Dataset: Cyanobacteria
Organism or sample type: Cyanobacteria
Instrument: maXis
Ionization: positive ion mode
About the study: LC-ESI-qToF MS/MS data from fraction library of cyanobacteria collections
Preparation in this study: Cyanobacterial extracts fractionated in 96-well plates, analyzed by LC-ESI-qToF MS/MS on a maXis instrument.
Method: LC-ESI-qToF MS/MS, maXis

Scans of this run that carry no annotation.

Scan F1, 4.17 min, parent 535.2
MINOR:
64.6; 100.9; 143.1; 220.0; 281.1; 297.1; 425.2; 437.6; 454.9; 458.1
MAJOR:
279.1; 280.1

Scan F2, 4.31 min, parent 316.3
MINOR:
59.5; 85.7; 101.7; 117.3; 124.0; 128.1; 135.0; 140.5; 162.1; 163.0; 168.9; 179.0; 180.0; 182.3; 193.6; 200.9; 219.0; 236.9; 237.6; 237.9; 241.0; 243.2; 247.0; 251.2; 255.2; 264.7; 269.9; 272.3; 279.1; 290.9; 292.4; 292.9; 297.2; 316.2; 316.2
MAJOR:
316.3

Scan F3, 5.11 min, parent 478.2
MINOR:
109.1; 191.1; 221.1; 222.9; 223.1; 284.1; 301.2; 307.2; 308.7; 312.9; 316.4; 336.2; 344.4; 351.0; 357.9; 359.3; 366.4; 369.1; 369.2; 388.5; 389.4; 398.8; 412.9; 413.2; 415.8; 415.9; 419.2; 428.2; 434.5; 436.2; 440.0; 461.0; 465.9; 475.3; 475.3
MAJOR:
478.2

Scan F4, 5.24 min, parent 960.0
MINOR:
158.9; 231.1; 301.2; 563.3; 622.8; 710.8; 737.2; 761.6; 762.7; 766.8; 790.2; 799.6; 811.7; 826.8; 829.1; 834.8; 843.2; 847.6; 850.2; 854.3; 857.6; 864.2; 868.6; 870.6; 876.7; 880.6; 881.6; 884.1; 886.5; 887.5; 891.3; 892.0; 894.7; 896.7; 941.6
MAJOR:
960.0

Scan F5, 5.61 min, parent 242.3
MINOR:
52.4; 53.2; 84.3; 96.0; 100.0; 113.1; 121.0; 131.0; 135.0; 150.6; 163.0; 165.0; 168.9; 171.1; 174.0; 181.0; 181.1; 184.0; 186.1; 186.9; 189.6; 190.1; 195.2; 200.2; 200.6; 202.0; 205.5; 213.0; 213.5; 214.1; 217.4; 219.4; 227.0; 232.9; 242.2
MAJOR:
242.3

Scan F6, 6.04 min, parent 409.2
MINOR:
59.1; 111.1; 135.1; 186.0; 193.1; 204.1; 207.1; 207.1; 215.3; 241.0; 255.0; 256.9; 280.2; 286.1; 292.9; 300.9; 302.9; 307.2; 337.2; 338.2; 346.2; 347.0; 356.9; 364.9; 371.2; 385.0; 388.8; 391.2; 395.3; 406.2; 406.3; 407.2; 407.2; 408.9; 409.2
MAJOR:
409.2

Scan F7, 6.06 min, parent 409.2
MINOR:
123.1; 135.1; 161.1; 185.1; 203.1; 204.6; 208.9; 214.3; 230.1; 230.9; 246.1; 276.9; 283.1; 294.2; 296.9; 301.0; 313.2; 319.1; 323.2; 328.0; 336.9; 337.2; 352.0; 359.9; 361.3; 365.9; 368.9; 374.5; 379.9; 388.9; 389.2; 407.2; 409.3; 409.3
MAJOR:
360.9; 409.2

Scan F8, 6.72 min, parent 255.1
MINOR:
46.4; 46.5; 56.9; 71.5; 98.7; 140.1; 141.1; 149.1; 157.8; 177.2; 184.0; 185.0; 189.2; 206.0; 207.1; 210.9; 214.0; 214.9; 215.0; 216.0; 216.9; 218.3; 223.1; 232.0; 235.6; 241.1; 242.0; 253.1; 255.1
MAJOR:
213.0; 255.1

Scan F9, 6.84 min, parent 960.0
MINOR:
159.0; 226.9; 228.0; 313.1; 490.3; 580.8; 638.9; 676.7; 731.3; 782.2; 803.2; 823.0; 826.8; 847.9; 852.8; 860.2; 861.1; 863.8; 868.7; 870.2; 871.7; 874.1; 875.7; 875.8; 878.6; 891.5; 893.3; 895.7; 896.6; 901.9; 907.6; 909.6; 917.7; 959.8; 960.1
MAJOR:
960.0

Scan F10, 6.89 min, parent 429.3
MINOR:
84.2; 109.0; 140.1; 159.0; 217.2; 227.0; 227.2; 235.6; 241.1; 245.1; 246.3; 277.3; 311.3; 319.2; 319.9; 325.3; 325.9; 328.5; 339.1; 343.3; 350.9; 355.0; 361.0; 386.2; 389.2; 391.2; 401.3; 403.9; 418.7; 427.3; 429.2; 429.3; 429.4
MAJOR:
429.3

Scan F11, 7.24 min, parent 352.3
MINOR:
95.0; 96.6; 100.1; 116.1; 117.1; 135.1; 141.1; 157.0; 165.2; 167.1; 181.2; 194.9; 219.2; 227.9; 229.9; 230.6; 235.1; 277.2; 282.9; 313.3; 314.3; 319.1; 331.3; 350.2; 350.8
MAJOR:
352.3

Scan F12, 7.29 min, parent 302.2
MINOR:
66.7; 117.3; 119.1; 125.0; 129.0; 163.0; 167.1; 176.4; 177.1; 179.1; 190.0; 197.1; 197.6; 203.2; 230.8; 237.1; 241.1; 245.1; 245.2; 246.1; 253.3; 260.1; 263.9; 265.1; 271.1; 282.2; 283.1; 297.4; 300.2; 300.3; 300.3
MAJOR:
302.2

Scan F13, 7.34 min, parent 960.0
MINOR:
205.2; 227.0; 235.1; 343.2; 398.9; 423.1; 442.9; 491.3; 507.2; 571.9; 610.3; 613.5; 635.4; 649.7; 657.8; 684.2; 715.7; 752.6; 777.9; 822.2; 823.8; 826.8; 855.7; 862.6; 870.9; 877.2; 880.3; 886.1; 888.7; 890.2; 890.4; 892.2; 892.7; 912.3; 917.3
MAJOR:
960.0

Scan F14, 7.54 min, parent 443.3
MINOR:
135.1; 136.9; 157.1; 192.1; 193.2; 203.1; 219.2; 226.9; 232.9; 245.0; 247.1; 258.4; 302.1; 303.1; 306.9; 311.1; 331.3; 341.1; 347.9; 349.9; 354.9; 357.5; 363.2; 372.2; 377.9; 383.2; 385.7; 387.2; 387.6; 391.0; 407.3; 410.7; 440.4; 441.3; 443.3
MAJOR:
443.3

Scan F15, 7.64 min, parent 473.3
MINOR:
142.1; 159.0; 165.1; 201.1; 203.1; 207.1; 231.1; 245.2; 249.1; 262.0; 265.1; 273.0; 279.1; 286.8; 288.9; 293.2; 293.8; 300.9; 302.0; 322.2; 360.3; 360.9; 362.2; 362.2; 384.2; 385.9; 391.0; 392.7; 394.9; 401.0; 407.8; 412.2; 418.4; 451.1; 473.3
MAJOR:
473.3

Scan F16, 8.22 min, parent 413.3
MINOR:
63.1; 81.9; 95.1; 119.5; 127.5; 135.1; 136.1; 139.1; 177.1; 213.1; 221.3; 247.0; 259.8; 273.0; 279.2; 283.9; 287.7; 288.0; 295.2; 301.1; 304.3; 313.2; 327.2; 352.7; 355.2; 357.9; 368.9; 369.3; 371.2; 374.0; 378.8; 384.3; 395.4; 411.3; 411.6
MAJOR:
413.3

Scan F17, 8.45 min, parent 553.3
MINOR:
82.2; 141.1; 159.0; 161.1; 257.1; 262.9; 267.2; 287.2; 288.9; 327.2; 353.9; 392.3; 404.2; 419.2; 420.2; 421.4; 431.8; 439.1; 454.1; 469.2; 472.0; 473.3; 489.2; 489.8; 501.3; 505.2; 518.8; 525.9; 527.0; 528.5; 529.8; 534.6; 536.5; 539.4; 553.4
MAJOR:
553.3

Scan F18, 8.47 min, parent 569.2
MINOR:
150.1; 159.0; 227.0; 228.0; 257.2; 259.0; 285.2; 293.8; 304.9; 311.3; 313.3; 317.9; 339.3; 355.1; 362.7; 391.1; 405.3; 418.3; 420.2; 422.1; 430.9; 431.9; 437.2; 446.5; 457.3; 470.8; 485.2; 486.9; 501.8; 504.3; 523.4; 549.5; 567.1; 569.4
MAJOR:
362.9; 569.2

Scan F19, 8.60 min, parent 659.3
MINOR:
179.9; 185.4; 191.1; 227.0; 238.2; 288.9; 301.2; 301.9; 322.2; 342.3; 358.9; 367.3; 370.9; 401.3; 418.9; 424.9; 433.3; 446.3; 475.3; 479.3; 490.3; 510.3; 526.8; 563.2; 581.8; 592.3; 610.9; 611.8; 615.9; 627.9; 656.6; 657.4; 657.5; 657.6; 659.4
MAJOR:
659.3

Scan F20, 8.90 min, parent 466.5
MINOR:
136.1; 139.0; 159.0; 170.0; 173.1; 188.1; 199.1; 213.1; 220.1; 226.9; 242.9; 262.9; 266.2; 283.6; 310.2; 333.0; 335.2; 343.2; 355.0; 371.3; 398.2; 398.8; 402.3; 405.1; 416.2; 420.3; 425.1; 425.2; 430.3; 449.4; 466.3; 466.3; 466.5
MAJOR:
466.5

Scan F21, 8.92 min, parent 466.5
MINOR:
103.1; 111.1; 135.1; 144.1; 146.1; 147.1; 149.1; 178.8; 194.9; 195.0; 198.2; 210.1; 213.0; 220.4; 225.2; 227.0; 235.2; 280.1; 282.2; 296.2; 301.2; 307.3; 308.8; 349.3; 351.8; 357.1; 383.2; 390.2; 398.9; 413.2; 427.3; 449.8; 464.6; 466.2; 466.3
MAJOR:
466.5

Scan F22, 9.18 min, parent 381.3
MINOR:
50.3; 70.6; 81.8; 109.1; 122.1; 127.1; 133.0; 145.9; 159.0; 161.1; 168.1; 170.6; 175.5; 178.0; 183.1; 205.1; 208.0; 246.0; 248.1; 255.2; 277.1; 285.9; 295.2; 314.8; 319.1; 322.9; 335.9; 338.2; 339.2; 339.9; 345.3; 351.8; 378.3; 379.2; 379.3
MAJOR:
381.3

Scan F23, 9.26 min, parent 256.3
MINOR:
54.6; 55.6; 64.5; 78.5; 84.2; 88.5; 89.0; 113.7; 120.8; 122.3; 146.1; 189.2; 195.1; 209.1; 212.6; 223.1; 227.8; 254.5; 254.6
MAJOR:
256.3

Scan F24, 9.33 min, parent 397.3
MINOR:
92.3; 137.1; 144.0; 159.0; 159.0; 159.1; 215.1; 217.4; 239.2; 269.0; 287.1; 295.2; 302.1; 304.1; 313.2; 314.2; 319.2; 320.2; 321.2; 321.3; 327.2; 331.2; 333.2; 337.2; 341.9; 349.8; 349.9; 354.7; 355.2; 390.3; 394.3; 395.2; 395.3; 395.4; 397.2
MAJOR:
397.3

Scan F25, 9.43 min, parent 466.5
MINOR:
91.9; 137.1; 220.9; 225.2; 241.4; 242.3; 261.9; 262.9; 263.1; 314.4; 320.2; 330.9; 331.3; 336.2; 347.2; 347.2; 362.9; 375.3; 378.9; 389.8; 409.3; 412.8; 423.8; 424.0; 425.2; 430.9; 431.8; 443.2; 445.4; 447.3; 455.7; 458.1; 466.3; 466.4; 466.8
MAJOR:
466.5

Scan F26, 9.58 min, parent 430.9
MINOR:
58.1; 91.0; 97.1; 109.1; 109.2; 112.1; 113.1; 123.1; 149.1; 159.0; 161.0; 174.0; 218.1; 221.1; 228.0; 235.1; 280.9; 288.9; 316.8; 317.3; 318.9; 334.3; 349.1; 350.3; 361.0; 362.9; 373.2; 397.1; 428.2; 428.3; 428.4; 429.2; 429.3; 429.3; 430.8
MAJOR:
227.0

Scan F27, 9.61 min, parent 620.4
MINOR:
104.3; 104.9; 159.0; 165.2; 171.0; 192.1; 200.9; 218.2; 226.2; 227.0; 255.1; 320.2; 371.2; 409.5; 427.2; 430.9; 467.4; 487.9; 525.3; 542.8; 544.8; 553.9; 572.8; 580.2; 586.8; 605.6; 610.4; 616.8; 617.5; 617.5; 617.9; 618.4; 620.3; 620.5
MAJOR:
617.4; 620.4

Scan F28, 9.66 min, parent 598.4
MINOR:
159.0; 168.3; 173.1; 227.0; 239.2; 243.2; 255.9; 259.3; 283.3; 314.1; 316.3; 337.3; 339.3; 341.3; 359.8; 362.9; 369.3; 376.9; 424.9; 428.9; 430.9; 462.3; 463.9; 488.8; 498.9; 551.8; 562.4; 563.3; 576.5; 587.4; 595.1; 595.7; 595.9; 596.4; 598.5
MAJOR:
598.4

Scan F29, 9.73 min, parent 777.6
MINOR:
159.0; 161.2; 185.1; 226.9; 235.1; 240.1; 242.9; 245.2; 269.2; 305.2; 338.3; 359.0; 427.3; 475.3; 497.3; 498.3; 499.3; 521.3; 522.3; 526.6; 571.9; 581.3; 603.5; 615.5; 624.9; 636.2; 645.0; 667.3; 668.3; 690.1; 700.9; 726.9; 774.5; 775.9; 777.4
MAJOR:
777.5

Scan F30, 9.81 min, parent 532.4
MINOR:
127.2; 148.0; 159.0; 188.1; 227.0; 236.1; 276.2; 276.7; 294.9; 334.1; 341.2; 367.3; 376.9; 382.8; 393.3; 406.3; 430.9; 437.9; 470.4; 487.3; 489.3; 493.3; 494.2; 521.4; 521.9; 528.6; 529.3; 529.4; 529.9; 530.4; 530.5; 532.2; 532.5; 532.7
MAJOR:
532.4
